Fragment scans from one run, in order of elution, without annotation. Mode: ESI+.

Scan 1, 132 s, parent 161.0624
{"data": [[97.987, 35], [100.940, 22], [116.960, 25], [123.076, 42], [124.986, 43], [126.041, 133], [127.035, 46], [130.026, 34], [134.982, 22], [139.013, 25], [139.036, 41], [139.054, 46], [139.072, 38], [141.961, 62], [142.089, 28], [143.081, 53], [147.114, 38], [148.055, 125], [148.978, 39], [155.961, 32], [161.064, 999]]}

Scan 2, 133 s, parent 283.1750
{"data": [[89.055, 807], [99.042, 83], [121.058, 77], [128.024, 83], [133.083, 999], [137.057, 75], [143.068, 83], [151.091, 123], [152.095, 83], [159.032, 103], [167.068, 72], [177.003, 187], [177.117, 224], [178.035, 126], [180.999, 72], [186.967, 77], [187.042, 230], [194.994, 106], [195.028, 80], [217.049, 106], [217.126, 106], [225.094, 141], [241.082, 95], [249.119, 115], [252.122, 146], [253.087, 95], [267.096, 112], [268.120, 86]]}

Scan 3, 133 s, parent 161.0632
{"data": [[90.943, 64], [91.052, 51], [125.093, 45], [130.075, 58], [131.970, 43], [138.040, 41], [139.033, 109], [139.048, 105], [141.952, 43], [143.069, 45], [148.053, 62], [150.973, 43], [161.064, 999]]}

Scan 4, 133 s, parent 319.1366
{"data": [[138.055, 29], [140.148, 45], [143.087, 23], [146.961, 29], [151.043, 30], [151.076, 31], [163.979, 40], [167.105, 33], [173.135, 40], [193.015, 22], [225.012, 29], [228.085, 40], [235.044, 23], [251.103, 31], [273.102, 26], [275.096, 25], [276.027, 25], [283.026, 23], [300.193, 25], [303.138, 66], [314.106, 36], [317.096, 44], [317.298, 42], [319.135, 999]]}

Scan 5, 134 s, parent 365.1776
{"data": [[99.040, 21], [125.058, 24], [167.067, 62], [181.055, 21], [183.955, 23], [185.112, 25], [199.066, 27], [203.079, 29], [215.051, 21], [225.101, 32], [234.870, 24], [237.127, 28], [241.888, 22], [243.109, 31], [249.110, 24], [274.059, 36], [277.100, 24], [315.022, 21], [316.065, 34], [319.076, 23], [324.198, 112], [330.100, 22], [333.069, 23], [344.109, 26], [347.079, 22], [347.163, 259], [348.173, 40], [365.179, 999]]}

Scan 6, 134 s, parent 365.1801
{"data": [[125.066, 23], [154.055, 24], [167.064, 45], [182.052, 24], [185.081, 70], [195.022, 24], [197.031, 23], [207.050, 24], [222.066, 26], [231.056, 26], [235.000, 28], [237.109, 27], [241.121, 51], [268.066, 28], [275.055, 30], [277.081, 27], [285.078, 36], [289.057, 24], [297.106, 28], [303.076, 31], [303.135, 24], [323.112, 29], [324.202, 47], [333.024, 28], [347.167, 251], [348.162, 50], [363.161, 69], [365.180, 999]]}

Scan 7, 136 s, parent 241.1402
{"data": [[83.044, 72], [101.057, 63], [106.032, 72], [109.005, 60], [116.962, 72], [125.094, 72], [130.035, 85], [135.078, 97], [138.898, 72], [153.056, 270], [156.050, 113], [157.053, 63], [164.075, 182], [174.954, 72], [185.016, 85], [186.081, 82], [189.115, 82], [195.079, 97], [196.168, 63], [198.034, 94], [201.023, 60], [205.048, 72], [207.139, 79], [216.914, 72], [223.063, 79], [225.010, 82], [237.045, 66], [241.142, 999]]}

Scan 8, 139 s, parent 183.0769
{"data": [[89.932, 24], [90.942, 85], [95.086, 32], [97.971, 46], [118.943, 24], [123.075, 24], [126.967, 26], [127.004, 23], [130.011, 23], [131.972, 62], [133.972, 26], [139.056, 30], [141.955, 405], [144.989, 27], [148.974, 45], [151.036, 27], [152.045, 42], [154.020, 30], [159.967, 421], [160.065, 37], [161.064, 193], [162.067, 29], [165.094, 45], [171.019, 29], [174.968, 28], [177.977, 45], [181.052, 38], [183.076, 999]]}

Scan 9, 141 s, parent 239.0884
{"data": [[105.032, 423], [121.017, 146], [129.053, 238], [139.077, 212], [153.047, 179], [159.075, 119], [161.075, 159], [163.021, 159], [163.077, 675], [184.015, 146], [192.116, 165], [194.114, 146], [195.060, 106], [201.083, 152], [205.000, 192], [205.130, 119], [214.912, 119], [229.855, 159], [234.114, 152], [239.086, 999]]}

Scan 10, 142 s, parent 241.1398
{"data": [[81.025, 29], [95.091, 27], [105.031, 42], [119.081, 28], [125.035, 27], [126.047, 50], [127.066, 25], [135.113, 30], [139.993, 28], [156.041, 26], [160.055, 27], [164.077, 27], [179.107, 52], [183.100, 26], [189.131, 48], [194.053, 35], [200.011, 30], [202.086, 28], [203.048, 26], [205.092, 62], [207.018, 29], [208.815, 31], [222.020, 26], [223.134, 30], [224.992, 32], [229.953, 26], [233.050, 28], [241.142, 999]]}

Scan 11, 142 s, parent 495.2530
{"data": [[163.075, 53], [241.144, 71], [251.126, 223], [281.126, 45], [283.151, 91], [337.106, 46], [435.219, 999], [436.224, 91], [495.251, 151]]}

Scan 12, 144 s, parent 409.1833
{"data": [[181.049, 60], [259.096, 42], [268.079, 53], [349.183, 49], [407.190, 999], [409.185, 804]]}

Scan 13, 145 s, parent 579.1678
{"data": [[181.046, 54], [185.133, 42], [217.989, 37], [233.078, 43], [237.058, 49], [249.060, 32], [263.090, 64], [267.163, 33], [279.123, 50], [283.124, 35], [321.129, 54], [325.165, 70], [337.102, 220], [365.087, 48], [365.140, 137], [384.025, 33], [400.123, 33], [415.147, 40], [419.087, 39], [419.168, 39], [441.111, 37], [442.164, 39], [450.164, 37], [482.207, 38], [576.159, 98], [576.239, 68], [577.203, 42], [579.172, 999]]}

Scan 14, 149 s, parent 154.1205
{"data": [[90.941, 55], [93.066, 83], [95.080, 52], [105.030, 123], [109.096, 86], [111.040, 65], [113.959, 172], [125.054, 49], [130.962, 61], [134.971, 74], [135.054, 65], [135.078, 74], [142.046, 101], [143.042, 117], [144.036, 65], [149.985, 68], [151.067, 194], [152.057, 181], [154.120, 999]]}

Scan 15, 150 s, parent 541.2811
{"data": [[151.036, 334], [152.040, 105], [167.069, 67], [181.047, 108], [182.052, 39], [199.058, 76], [203.074, 39], [211.063, 39], [217.868, 38], [225.074, 47], [248.950, 37], [249.115, 135], [267.152, 138], [281.142, 71], [283.153, 301], [295.082, 88], [295.146, 40], [297.172, 73], [313.092, 183], [319.115, 39], [337.107, 63], [339.144, 65], [361.149, 39], [412.951, 37], [497.225, 70], [523.277, 205], [539.182, 395], [541.284, 999]]}

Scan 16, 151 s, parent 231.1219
{"data": [[97.100, 278], [105.018, 213], [105.029, 240], [111.110, 342], [127.074, 305], [128.948, 278], [131.082, 222], [135.081, 231], [139.073, 231], [153.058, 213], [153.076, 379], [157.087, 500], [158.953, 370], [167.024, 204], [167.104, 250], [173.075, 222], [175.095, 231], [178.076, 222], [181.081, 268], [183.036, 213], [185.129, 305], [188.037, 268], [188.086, 268], [195.105, 370], [205.076, 213], [214.074, 305], [222.035, 278], [231.118, 999]]}

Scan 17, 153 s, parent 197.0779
{"data": [[83.019, 30], [91.051, 38], [97.022, 26], [97.103, 43], [106.987, 59], [107.079, 30], [113.058, 40], [117.935, 36], [133.100, 45], [137.057, 46], [137.090, 49], [140.047, 63], [145.962, 43], [146.059, 38], [150.055, 33], [153.125, 33], [155.076, 53], [157.015, 28], [161.082, 31], [163.079, 38], [178.093, 38], [190.984, 30], [191.954, 41], [197.078, 999]]}

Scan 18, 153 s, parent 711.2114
{"data": [[147.084, 24], [163.041, 33], [181.114, 26], [249.117, 58], [250.106, 29], [267.132, 30], [295.175, 29], [347.070, 26], [353.192, 29], [355.282, 32], [363.224, 36], [369.179, 30], [383.176, 25], [387.096, 25], [388.227, 30], [409.235, 31], [429.157, 28], [443.545, 31], [450.655, 30], [451.144, 39], [489.586, 33], [531.153, 33], [535.143, 61], [549.156, 210], [550.161, 95], [697.670, 29], [708.198, 45], [711.212, 999]]}

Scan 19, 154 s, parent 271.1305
{"data": [[99.076, 62], [107.067, 68], [113.960, 68], [125.054, 74], [126.097, 84], [126.998, 62], [127.037, 80], [137.096, 74], [149.028, 62], [156.010, 118], [161.062, 71], [173.095, 62], [173.132, 74], [178.088, 77], [178.125, 71], [182.085, 84], [184.031, 65], [185.923, 68], [194.965, 77], [209.126, 74], [210.075, 90], [227.099, 99], [233.061, 111], [235.213, 90], [240.121, 71], [249.070, 65], [249.118, 294], [271.127, 999]]}

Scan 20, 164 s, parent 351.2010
{"data": [[89.058, 200], [107.067, 143], [123.107, 119], [133.082, 182], [144.074, 614], [161.093, 104], [166.084, 435], [167.053, 101], [177.109, 227], [188.101, 310], [202.046, 116], [215.087, 104], [231.107, 158], [235.070, 98], [249.169, 101], [306.999, 98], [310.087, 999], [311.090, 158], [316.155, 110], [317.073, 119], [319.090, 209], [326.098, 104], [334.142, 104], [336.181, 122], [340.209, 98], [342.124, 107], [349.159, 146], [349.199, 200]]}

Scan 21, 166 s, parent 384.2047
{"data": [[89.057, 74], [129.966, 43], [133.084, 39], [137.041, 33], [157.101, 39], [163.013, 31], [167.092, 35], [181.052, 32], [183.099, 37], [189.105, 42], [194.062, 37], [223.133, 79], [224.128, 60], [225.018, 39], [267.120, 85], [277.065, 35], [294.139, 35], [299.978, 39], [319.333, 35], [323.186, 39], [365.241, 36], [367.111, 31], [368.172, 32], [369.129, 57], [381.707, 48], [382.194, 95], [382.235, 44], [384.206, 999]]}

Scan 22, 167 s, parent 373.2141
{"data": [[85.025, 42], [107.081, 44], [109.099, 86], [133.097, 123], [135.114, 221], [149.130, 54], [165.163, 44], [166.087, 58], [175.146, 157], [193.156, 336], [194.159, 90], [211.169, 999], [212.168, 146]]}

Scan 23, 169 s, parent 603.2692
{"data": [[227.060, 64], [245.068, 82], [263.080, 107], [415.164, 999], [416.169, 196]]}

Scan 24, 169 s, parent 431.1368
{"data": [[225.021, 61], [232.072, 111], [243.030, 306], [259.045, 42], [261.042, 997], [262.043, 140], [279.053, 170], [279.125, 112], [389.137, 40], [412.123, 239], [413.126, 356], [414.127, 65], [428.230, 212], [428.732, 382], [429.148, 246], [429.233, 94], [431.137, 999]]}

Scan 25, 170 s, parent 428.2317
{"data": [[89.056, 186], [133.083, 207], [144.077, 49], [156.012, 45], [163.033, 71], [171.130, 54], [177.110, 71], [199.093, 54], [199.120, 65], [210.115, 128], [221.137, 46], [243.030, 125], [259.044, 79], [261.044, 186], [283.110, 74], [299.140, 51], [313.123, 54], [319.111, 70], [320.700, 49], [359.192, 57], [389.125, 46], [392.130, 51], [413.246, 48], [414.132, 59], [418.244, 71], [425.728, 164], [426.260, 57], [428.230, 999]]}

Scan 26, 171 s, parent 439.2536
{"data": [[87.041, 115], [89.055, 999], [90.057, 158], [133.083, 443], [144.075, 348], [150.056, 135], [155.095, 127], [156.100, 109], [166.090, 913], [175.098, 121], [177.109, 374], [188.098, 518], [199.120, 164], [210.115, 394], [221.141, 190], [232.131, 360], [233.083, 155], [243.150, 204], [254.151, 115], [265.166, 147], [267.117, 118], [284.181, 118], [305.154, 121], [369.113, 124], [409.651, 155], [411.064, 127], [437.220, 302], [437.247, 345]]}

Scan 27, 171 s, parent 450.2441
{"data": [[87.035, 12], [133.085, 37], [165.089, 12], [166.087, 26], [184.083, 18], [188.100, 14], [193.086, 16], [210.115, 36], [219.101, 12], [219.133, 12], [231.014, 12], [231.066, 15], [232.203, 13], [233.083, 14], [240.104, 25], [241.131, 12], [254.143, 21], [270.094, 13], [279.087, 18], [281.147, 14], [311.107, 14], [391.194, 17], [439.257, 34], [447.220, 41], [447.735, 72], [448.160, 21], [448.239, 29], [450.244, 999]]}

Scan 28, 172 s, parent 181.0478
{"data": [[88.946, 62], [89.054, 46], [103.956, 56], [113.964, 118], [116.928, 48], [118.960, 46], [119.067, 50], [123.040, 39], [129.053, 50], [140.060, 42], [141.058, 50], [141.957, 50], [150.062, 64], [151.012, 69], [151.037, 52], [153.094, 54], [155.970, 50], [158.073, 71], [159.008, 54], [159.063, 116], [159.969, 147], [162.102, 35], [162.986, 42], [168.061, 35], [170.016, 48], [175.027, 67], [177.975, 91], [181.047, 999]]}

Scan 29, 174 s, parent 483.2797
{"data": [[89.056, 999], [90.058, 156], [133.083, 888], [144.075, 839], [155.099, 238], [166.089, 576], [167.089, 117], [177.109, 553], [178.115, 127], [181.046, 127], [188.102, 862], [210.121, 189], [221.135, 250], [231.109, 130], [254.141, 179], [265.151, 120], [267.161, 124], [283.017, 120], [283.082, 124], [283.153, 150], [285.022, 208], [287.015, 150], [325.177, 160], [337.217, 156], [349.058, 163], [425.102, 120], [481.185, 225], [481.247, 491]]}

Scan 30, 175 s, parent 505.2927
{"data": [[89.055, 716], [102.060, 95], [123.043, 81], [131.050, 81], [133.082, 999], [144.076, 283], [155.105, 117], [166.089, 664], [177.109, 340], [178.114, 137], [188.100, 577], [191.070, 132], [199.123, 271], [210.116, 142], [221.137, 313], [235.103, 95], [244.158, 85], [265.106, 83], [268.147, 93], [283.058, 115], [283.106, 83], [293.106, 88], [301.124, 105], [342.156, 90], [425.117, 85], [461.123, 105], [502.272, 188], [502.767, 110]]}

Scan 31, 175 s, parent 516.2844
{"data": [[89.054, 34], [133.086, 59], [165.088, 18], [166.087, 22], [166.104, 26], [175.140, 20], [178.115, 22], [191.143, 20], [193.160, 41], [194.162, 24], [210.104, 28], [211.174, 106], [212.172, 37], [232.131, 19], [233.073, 25], [261.111, 19], [283.151, 28], [305.134, 19], [307.153, 24], [309.163, 27], [316.189, 20], [369.074, 28], [387.075, 19], [404.125, 21], [445.292, 22], [513.279, 72], [513.777, 75], [516.284, 999]]}

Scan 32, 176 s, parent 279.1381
{"data": [[89.053, 66], [105.029, 93], [123.038, 66], [127.072, 69], [135.046, 86], [135.077, 133], [144.050, 71], [158.072, 71], [173.055, 59], [173.098, 86], [174.087, 150], [175.107, 69], [179.080, 89], [181.063, 64], [185.095, 86], [193.124, 69], [199.069, 74], [211.071, 182], [212.078, 108], [219.073, 71], [225.089, 637], [227.092, 59], [237.090, 431], [250.157, 118], [257.115, 59], [263.172, 62], [277.135, 81], [279.140, 999]]}

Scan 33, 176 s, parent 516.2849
{"data": [[89.055, 397], [102.063, 106], [111.068, 64], [133.083, 694], [135.115, 95], [149.059, 62], [155.096, 184], [163.059, 62], [168.106, 62], [177.111, 469], [193.156, 155], [199.128, 152], [211.098, 56], [211.168, 414], [212.130, 82], [221.141, 166], [230.074, 73], [233.081, 132], [265.164, 75], [283.033, 195], [302.996, 124], [303.988, 88], [305.140, 75], [307.151, 143], [324.037, 63], [513.273, 108], [513.778, 56], [516.281, 999]]}

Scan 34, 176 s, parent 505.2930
{"data": [[149.057, 97], [155.101, 53], [160.990, 59], [178.999, 62], [197.012, 90], [215.020, 90], [233.075, 86], [249.042, 95], [267.054, 343], [283.027, 72], [283.147, 45], [285.062, 148], [293.144, 47], [295.050, 999], [295.190, 43], [296.053, 44], [298.040, 43], [299.058, 138], [307.028, 80], [313.059, 564], [314.063, 98], [315.066, 50], [317.067, 365], [459.132, 108]]}

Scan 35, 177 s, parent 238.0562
{"data": [[105.030, 999], [106.034, 85], [149.058, 748], [182.973, 61], [200.984, 94], [211.094, 68], [212.985, 130]]}

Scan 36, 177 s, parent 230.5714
{"data": [[105.029, 999], [106.033, 119], [145.013, 62], [149.058, 209], [150.061, 113], [160.989, 196], [163.025, 135], [179.001, 326], [181.036, 134], [197.012, 335], [207.053, 137], [212.104, 55], [215.023, 410], [225.065, 130]]}

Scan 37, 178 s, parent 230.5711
{"data": [[105.030, 999], [106.035, 121], [107.082, 54], [145.015, 64], [149.056, 163], [150.059, 189], [160.990, 167], [163.026, 143], [177.045, 43], [179.001, 323], [181.039, 161], [197.010, 449], [207.054, 274], [208.058, 80], [215.023, 470], [225.065, 105]]}

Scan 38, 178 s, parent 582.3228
{"data": [[89.054, 24], [133.083, 24], [166.087, 46], [177.102, 10], [188.098, 15], [243.130, 13], [279.134, 10], [286.063, 13], [298.161, 14], [318.100, 11], [343.200, 12], [351.186, 14], [368.212, 10], [375.174, 13], [378.967, 10], [411.140, 12], [423.167, 13], [424.899, 11], [455.077, 12], [571.329, 28], [571.837, 35], [573.291, 10], [579.263, 12], [579.312, 109], [579.809, 18], [580.268, 14], [580.344, 40], [582.323, 999]]}

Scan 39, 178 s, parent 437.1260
{"data": [[87.039, 100], [103.069, 100], [113.091, 110], [127.116, 160], [133.959, 100], [151.041, 149], [183.098, 103], [217.038, 103], [225.111, 100], [229.070, 117], [233.078, 142], [235.088, 107], [239.000, 245], [247.084, 157], [263.207, 128], [264.024, 107], [265.012, 267], [267.059, 188], [271.074, 103], [283.022, 999], [284.029, 203], [313.149, 107], [387.673, 107], [393.016, 114], [411.710, 107], [435.170, 110], [435.235, 818], [437.126, 583]]}

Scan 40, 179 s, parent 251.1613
{"data": [[95.084, 19], [105.069, 18], [107.073, 24], [133.100, 26], [147.115, 30], [158.058, 19], [165.095, 31], [167.071, 22], [171.043, 24], [171.071, 36], [173.110, 23], [173.131, 22], [180.043, 23], [189.125, 49], [193.115, 23], [207.973, 27], [211.066, 30], [211.093, 23], [212.909, 26], [216.973, 20], [228.020, 29], [230.957, 20], [233.089, 32], [233.153, 22], [234.153, 27], [239.085, 36], [247.090, 60], [251.162, 999]]}

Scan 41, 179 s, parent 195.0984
{"data": [[85.025, 56], [90.940, 59], [97.863, 62], [105.061, 48], [111.036, 68], [135.043, 164], [135.074, 74], [136.119, 62], [139.035, 122], [154.127, 68], [154.977, 59], [155.972, 107], [159.103, 101], [163.053, 116], [169.048, 71], [171.064, 80], [177.094, 77], [178.994, 48], [182.970, 74], [193.031, 77], [195.098, 999]]}

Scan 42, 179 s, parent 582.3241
{"data": [[80.049, 47], [89.043, 57], [89.056, 76], [133.082, 552], [144.073, 40], [146.094, 44], [155.098, 158], [177.108, 203], [190.118, 36], [199.124, 84], [209.070, 36], [221.133, 42], [243.150, 46], [265.142, 61], [267.152, 75], [287.178, 37], [337.103, 45], [353.193, 46], [367.212, 40], [382.156, 35], [407.078, 38], [413.163, 51], [579.309, 131], [579.354, 44], [579.830, 57], [580.295, 37], [580.354, 62], [582.324, 999]]}

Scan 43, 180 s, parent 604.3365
{"data": [[80.050, 33], [87.040, 34], [89.055, 136], [90.059, 46], [131.070, 46], [133.082, 229], [134.088, 62], [137.058, 36], [146.092, 56], [155.098, 94], [177.109, 214], [181.046, 35], [188.100, 43], [199.119, 33], [221.142, 72], [239.154, 35], [243.152, 120], [254.175, 36], [265.170, 68], [277.104, 42], [289.106, 40], [335.179, 35], [363.217, 33], [371.091, 54], [442.276, 40], [601.328, 45], [601.851, 43], [604.333, 999]]}

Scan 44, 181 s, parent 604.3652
{"data": [[81.025, 127], [89.055, 461], [133.083, 999], [155.097, 632], [175.096, 153], [177.110, 741], [199.125, 251], [208.081, 127], [221.080, 120], [221.140, 585], [243.148, 178], [244.155, 124], [261.118, 138], [263.175, 131], [265.171, 138], [268.128, 145], [277.106, 283], [287.691, 120], [291.152, 243], [305.130, 153], [335.181, 171], [341.098, 138], [351.235, 116], [365.138, 134], [582.806, 134], [593.345, 142], [601.240, 182], [601.336, 192]]}

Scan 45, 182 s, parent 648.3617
{"data": [[89.054, 50], [135.044, 27], [144.072, 110], [149.096, 36], [153.082, 41], [177.115, 29], [197.117, 32], [205.049, 32], [276.166, 27], [283.163, 29], [305.134, 52], [333.162, 38], [335.189, 46], [337.111, 80], [351.174, 44], [351.218, 54], [356.215, 28], [363.181, 42], [365.132, 37], [379.219, 27], [381.195, 52], [406.030, 31], [637.865, 38], [645.005, 39], [645.345, 93], [645.885, 112], [646.379, 48], [648.363, 999]]}

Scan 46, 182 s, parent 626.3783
{"data": [[89.053, 55], [133.084, 85], [243.151, 42], [622.027, 75], [623.032, 999], [624.032, 238]]}

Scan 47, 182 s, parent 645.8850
{"data": [[87.040, 466], [89.053, 446], [133.083, 718], [161.054, 407], [166.087, 340], [177.110, 524], [178.116, 359], [191.073, 398], [243.148, 553], [245.156, 330], [270.165, 340], [277.098, 659], [311.085, 466], [323.138, 437], [328.108, 330], [335.191, 388], [337.103, 640], [379.211, 659], [379.733, 359], [391.223, 446], [401.171, 330], [404.165, 330], [405.015, 417], [443.198, 999], [461.547, 349], [542.216, 330], [583.210, 398], [644.008, 689]]}

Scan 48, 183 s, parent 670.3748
{"data": [[141.084, 40], [144.075, 34], [173.129, 38], [177.115, 46], [188.103, 73], [211.005, 34], [232.121, 64], [283.080, 34], [312.918, 46], [326.073, 34], [367.236, 41], [370.238, 38], [423.263, 37], [469.242, 69], [487.201, 45], [589.546, 45], [599.941, 47], [617.136, 40], [653.177, 40], [654.852, 40], [659.879, 61], [667.258, 42], [667.363, 229], [667.450, 36], [667.890, 100], [668.343, 36], [668.867, 53], [670.377, 999]]}

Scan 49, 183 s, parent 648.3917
{"data": [[87.038, 171], [89.055, 507], [99.042, 176], [102.065, 176], [134.090, 248], [155.104, 461], [177.112, 311], [181.097, 171], [221.137, 430], [307.169, 228], [335.165, 295], [336.191, 264], [337.107, 999], [337.199, 197], [349.167, 300], [351.216, 197], [360.215, 166], [365.199, 248], [443.192, 466], [472.293, 171], [477.415, 248], [513.551, 176], [516.129, 176], [553.137, 186], [645.024, 217], [645.211, 171], [645.893, 347], [646.386, 192]]}

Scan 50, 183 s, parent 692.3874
{"data": [[95.047, 46], [133.093, 47], [137.055, 30], [144.071, 37], [159.102, 45], [165.091, 37], [166.088, 37], [177.107, 74], [193.101, 30], [209.084, 32], [243.157, 38], [279.153, 32], [315.159, 32], [351.174, 39], [351.216, 101], [365.143, 58], [365.192, 74], [379.191, 58], [381.220, 46], [451.193, 32], [451.228, 33], [485.172, 44], [559.317, 44], [673.346, 37], [689.243, 31], [689.912, 84], [690.413, 83], [692.389, 999]]}

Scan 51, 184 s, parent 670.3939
{"data": [[89.057, 806], [121.053, 285], [124.077, 228], [133.084, 999], [134.087, 300], [166.086, 243], [173.100, 271], [177.111, 707], [221.135, 485], [265.164, 264], [289.169, 228], [291.168, 300], [299.190, 314], [325.201, 314], [349.203, 228], [353.205, 236], [454.920, 236], [523.248, 264], [524.292, 243], [531.140, 250], [536.294, 228], [565.216, 300], [577.198, 250], [578.778, 257], [621.783, 307], [659.875, 300], [668.361, 271], [668.406, 357]]}

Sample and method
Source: Homo sapiens
MS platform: maXis
Material: skin
Clinical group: healthy
Data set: DrugMetabolism
